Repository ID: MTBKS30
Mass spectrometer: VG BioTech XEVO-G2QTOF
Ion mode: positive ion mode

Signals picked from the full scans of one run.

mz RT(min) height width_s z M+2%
175.020 1.04 4.1e2 3 - -
141.960 1.04 6.3e2 8 - -
396.035 1.04 9.9e2 2 - -
233.988 1.04 3.7e2 3 - -
174.076 1.04 3.6e2 1 - -
306.008 1.05 4.6e2 1 - -
216.968 1.08 3.8e2 2 - -
202.954 1.08 8.7e2 5 - -
291.021 1.08 7.2e2 5 1 15
98.985 1.08 4.7e2 5 - -
128.951 1.08 3.6e2 3 - -
322.971 1.08 9.9e2 3 - -
190.109 1.08 7.8e2 4 1 -
286.919 1.08 4.1e2 2 - -
335.974 1.09 7.5e2 2 - -
309.099 1.09 6.1e2 1 - -
127.037 1.09 3.9e2 1 - -
277.034 1.09 7.2e2 4 - -
89.025 1.09 6.4e2 3 - -
177.956 1.09 4.3e2 3 - -
229.976 1.09 4.2e2 3 - -
113.965 1.09 3.9e2 1 - -
277.938 1.09 1.0e3 7 - -
321.964 1.09 9.8e2 4 - -
111.011 1.10 6.7e2 1 - -
231.967 1.10 4.4e2 4 - -
206.955 1.10 4.3e2 1 - -
349.026 1.10 4.8e2 1 - -
310.089 1.10 3.6e2 0 - -
277.038 1.10 4.2e2 1 - -
159.949 1.10 4.1e2 1 - -
335.945 1.11 5.0e2 1 - -
309.089 1.11 3.6e2 1 - -
336.982 1.11 4.0e2 1 - -
349.028 1.11 4.6e2 1 - -
380.977 1.12 7.4e2 3 - -
202.951 1.12 6.0e2 1 - -
141.018 1.12 4.9e2 1 - -
277.943 1.12 6.2e2 1 - -
177.042 1.12 5.5e2 0 - -
